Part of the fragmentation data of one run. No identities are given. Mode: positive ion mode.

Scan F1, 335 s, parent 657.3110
172.0530 → 6
227.0893 → 17
227.1308 → 9
324.8762 → 6
413.1733 → 27
453.2062 → 11
473.8160 → 6
600.0057 → 8
613.9971 → 10
657.3073 → 100

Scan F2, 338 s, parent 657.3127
189.0978 → 8
204.9007 → 9
227.1293 → 9
229.1314 → 9
302.9104 → 8
401.0322 → 9
413.1791 → 10
473.9903 → 11
637.5541 → 10
657.3095 → 100

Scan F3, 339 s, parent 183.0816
95.0498 → 4
97.9698 → 3
105.0345 → 48
106.0370 → 4
113.9600 → 2
131.9751 → 4
141.9569 → 5
145.9872 → 2
159.9737 → 15
183.0821 → 100

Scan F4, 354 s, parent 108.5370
86.0090 → 28
87.0067 → 100
87.0237 → 44
90.9488 → 27
96.0105 → 32
105.0156 → 32

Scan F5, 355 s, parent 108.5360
87.0046 → 27
96.0116 → 12
97.5162 → 14
98.5132 → 100

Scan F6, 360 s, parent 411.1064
239.1421 → 13
281.9907 → 10
287.9209 → 12
292.8894 → 10
327.2268 → 10
350.8816 → 15
358.8608 → 10
369.0241 → 13
408.8704 → 14
411.1088 → 100

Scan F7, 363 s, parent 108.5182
77.9992 → 26
83.0005 → 30
87.0049 → 81
90.9040 → 10
96.0113 → 100
98.0147 → 22

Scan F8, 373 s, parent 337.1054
135.1179 → 4
165.0413 → 5
203.0329 → 6
208.9607 → 5
250.9479 → 5
278.8530 → 5
279.3175 → 8
328.9077 → 5
335.2604 → 8
337.1072 → 100

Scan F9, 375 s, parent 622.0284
259.0268 → 7
269.9348 → 7
327.9363 → 7
331.9596 → 8
333.9484 → 8
351.0150 → 7
393.9685 → 7
395.9662 → 8
413.9672 → 10
622.0328 → 100

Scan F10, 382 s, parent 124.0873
84.9618 → 19
113.9625 → 5
124.0861 → 100

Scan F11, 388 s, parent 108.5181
78.0010 → 75
87.0037 → 100

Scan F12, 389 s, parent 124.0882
83.0627 → 9
124.0867 → 100

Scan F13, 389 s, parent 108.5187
77.9947 → 23
87.0056 → 100
90.8763 → 10
96.0124 → 25
104.0183 → 27
105.0148 → 17

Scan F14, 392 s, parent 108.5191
87.0035 → 100
87.0870 → 48
90.9483 → 28
93.0226 → 32
95.9852 → 39
96.0104 → 27
98.0172 → 23
105.0163 → 30

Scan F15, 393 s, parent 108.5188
87.0058 → 100
89.9181 → 25
96.0106 → 64
98.0139 → 75

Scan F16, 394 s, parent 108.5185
78.0011 → 10
86.5083 → 12
87.0062 → 88
96.0093 → 35
97.5145 → 14
98.5114 → 100

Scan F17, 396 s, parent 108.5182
87.0048 → 74
96.0105 → 100
99.9907 → 15

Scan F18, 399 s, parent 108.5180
86.0077 → 54
86.9814 → 49
87.0059 → 100
90.9459 → 49
96.9994 → 42
98.0174 → 42

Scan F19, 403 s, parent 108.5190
86.0081 → 27
87.0050 → 100
95.0129 → 29
96.0098 → 56
99.8798 → 22

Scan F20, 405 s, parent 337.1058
131.0476 → 4
158.9611 → 3
228.9440 → 4
278.8844 → 4
313.1982 → 4
324.0001 → 6
331.2246 → 5
334.9643 → 4
335.1290 → 17
337.1044 → 100

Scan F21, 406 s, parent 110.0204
77.9984 → 18
87.0057 → 92
87.0898 → 21
96.0111 → 100
97.0107 → 17
97.0302 → 42
98.0151 → 15
99.0138 → 31
106.0156 → 19
110.0177 → 23

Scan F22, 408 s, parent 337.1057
113.0963 → 5
189.0328 → 6
282.7461 → 4
297.0212 → 8
312.9038 → 5
314.6697 → 6
318.1300 → 4
331.2107 → 5
335.1259 → 5
337.1083 → 100

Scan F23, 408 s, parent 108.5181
87.0056 → 100
94.0129 → 48
96.0099 → 60
105.0148 → 28

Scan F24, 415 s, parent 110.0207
79.0007 → 18
87.0049 → 100
87.9909 → 13
96.0110 → 87
97.0025 → 11
97.0143 → 16
98.0131 → 14
99.0126 → 22
105.0179 → 12
110.0189 → 11

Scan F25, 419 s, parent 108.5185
82.9919 → 23
86.0094 → 36
87.0039 → 48
96.0069 → 17
105.0172 → 100

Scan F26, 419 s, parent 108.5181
86.1022 → 10
87.0038 → 11
89.5078 → 6
95.5126 → 6
96.0118 → 9
97.5007 → 5
97.5129 → 5
98.5130 → 100
104.3273 → 3

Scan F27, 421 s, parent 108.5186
87.0036 → 100
95.0349 → 34
96.0066 → 40
104.0125 → 40

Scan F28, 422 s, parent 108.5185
86.0064 → 23
87.0050 → 100
95.0137 → 23
96.0096 → 24

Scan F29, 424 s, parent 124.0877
84.9586 → 12
109.0346 → 12
124.0885 → 100

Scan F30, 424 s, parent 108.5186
87.0072 → 9
96.0094 → 23
97.5143 → 8
98.5131 → 100
106.5130 → 10

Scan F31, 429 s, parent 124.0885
79.0179 → 16
98.0600 → 5
124.0861 → 100

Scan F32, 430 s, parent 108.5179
77.9983 → 21
87.0028 → 76
94.9968 → 23
96.0106 → 100
97.0118 → 17
104.0173 → 13
105.0134 → 21

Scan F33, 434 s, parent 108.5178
87.0055 → 98
96.0073 → 100
98.9418 → 46

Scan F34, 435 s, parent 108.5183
78.0012 → 21
86.0080 → 14
87.0039 → 100
95.0116 → 30
96.0086 → 81
99.9955 → 23
100.8551 → 6
105.0157 → 12

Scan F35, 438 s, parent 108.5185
86.0061 → 13
87.0049 → 100
96.0106 → 29
105.0194 → 23

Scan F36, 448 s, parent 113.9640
90.9475 → 34
91.0021 → 41
93.0075 → 38
93.0255 → 28
97.0299 → 30
99.0065 → 40
108.0097 → 28
109.9670 → 26
111.0217 → 26
113.9641 → 100

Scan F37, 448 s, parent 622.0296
206.9652 → 6
274.9373 → 8
291.9453 → 7
307.0630 → 6
354.0327 → 6
448.0567 → 9
475.9954 → 14
477.9919 → 10
540.0001 → 7
622.0280 → 100

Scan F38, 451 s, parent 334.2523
149.0605 → 100
150.0483 → 9
150.0603 → 14
245.2327 → 15
263.2338 → 30
280.2653 → 84
281.2664 → 18
299.2686 → 12
316.2512 → 10
318.2332 → 19

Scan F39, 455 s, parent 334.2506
109.1055 → 12
142.1230 → 8
149.0600 → 54
150.0580 → 9
151.1143 → 8
184.1665 → 7
263.2440 → 17
280.2658 → 100
281.2708 → 14
316.2474 → 14

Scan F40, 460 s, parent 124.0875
84.9600 → 18
102.9715 → 7
122.0664 → 6
124.0890 → 100

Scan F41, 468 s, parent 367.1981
98.9839 → 29
116.9987 → 18
199.0474 → 14
206.9314 → 13
233.0927 → 13
255.0803 → 18
327.2032 → 18
332.8541 → 14
365.1372 → 66
367.1999 → 100

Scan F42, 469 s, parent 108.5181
78.0014 → 32
87.0077 → 100
95.0103 → 43
95.0349 → 38
96.0095 → 33
98.0210 → 54
104.9972 → 31

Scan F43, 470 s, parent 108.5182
85.9794 → 12
86.0063 → 53
86.0270 → 28
87.0039 → 100
95.0096 → 25
96.0104 → 62
98.0129 → 32

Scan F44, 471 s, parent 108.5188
87.0043 → 100
96.0101 → 66
97.0160 → 36
98.0144 → 26
99.9472 → 21

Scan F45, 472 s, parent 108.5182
82.9990 → 46
87.0055 → 100
96.0085 → 65

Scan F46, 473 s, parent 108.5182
87.0051 → 100
96.0081 → 29
97.0158 → 30

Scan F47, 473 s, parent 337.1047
98.9706 → 8
98.9865 → 12
113.1353 → 5
192.9918 → 8
232.8220 → 6
273.0853 → 6
314.2008 → 6
323.2036 → 6
324.9496 → 7
337.1032 → 100

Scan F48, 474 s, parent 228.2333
90.9764 → 6
101.0469 → 3
133.1056 → 3
175.0369 → 3
178.0622 → 3
187.0399 → 3
197.1608 → 3
204.9642 → 3
226.1035 → 3
228.2342 → 100

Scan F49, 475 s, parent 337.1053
98.9815 → 6
99.0456 → 6
236.9329 → 6
251.9141 → 4
274.9240 → 5
291.0123 → 4
291.9928 → 4
335.0923 → 6
335.2135 → 8
337.1081 → 100

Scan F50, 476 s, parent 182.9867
97.9630 → 13
100.1128 → 11
113.8545 → 9
115.9789 → 16
136.1247 → 14
141.9578 → 10
143.9114 → 10
154.9716 → 10
159.9709 → 100
166.0713 → 14

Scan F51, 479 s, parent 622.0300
243.9427 → 4
269.9344 → 5
299.1314 → 5
371.9660 → 5
413.9811 → 5
415.9729 → 4
496.0007 → 5
540.0059 → 5
572.0765 → 5
622.0297 → 100

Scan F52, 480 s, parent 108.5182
77.9997 → 40
87.0053 → 100
96.0093 → 45
98.0125 → 17
99.0141 → 25

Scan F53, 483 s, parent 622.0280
170.0346 → 6
268.9258 → 6
288.9360 → 6
306.7347 → 7
367.9778 → 6
401.1270 → 6
477.9925 → 9
540.0095 → 11
619.4291 → 7
622.0283 → 100

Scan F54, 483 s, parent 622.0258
248.9205 → 6
267.9421 → 11
309.9486 → 5
328.9466 → 5
404.9084 → 6
477.9852 → 9
536.8936 → 5
540.0032 → 16
541.0037 → 6
622.0258 → 100

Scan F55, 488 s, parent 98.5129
87.0037 → 100
88.0070 → 25
88.0215 → 30
96.0106 → 84

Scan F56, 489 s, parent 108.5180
87.0065 → 100
90.9494 → 29
96.0040 → 76
98.0169 → 69
105.0142 → 50

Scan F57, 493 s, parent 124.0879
84.9610 → 18
124.0872 → 100

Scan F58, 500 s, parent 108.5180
86.9556 → 20
87.0055 → 100
90.9077 → 10
95.0158 → 24
96.0105 → 80
98.0419 → 18

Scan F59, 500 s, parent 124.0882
84.9602 → 6
109.0310 → 6
124.0874 → 100

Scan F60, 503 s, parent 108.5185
78.0004 → 36
87.0045 → 100
87.0245 → 22
90.9058 → 21
95.0283 → 40
95.0939 → 13
96.0082 → 83
98.0151 → 35

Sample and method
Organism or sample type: Citrus sinensis
Mass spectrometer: maXis 4G
Preparation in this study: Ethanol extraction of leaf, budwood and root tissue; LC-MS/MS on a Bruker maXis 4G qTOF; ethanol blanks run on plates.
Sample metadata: setting: orchard grove; material: Budwood; disease rating: 4; genotype: rootstock 897 (Cleo x Flying Dragon Trifoliate); extract: ethanol; strain: Ruby Red scion; health: Sick
Study: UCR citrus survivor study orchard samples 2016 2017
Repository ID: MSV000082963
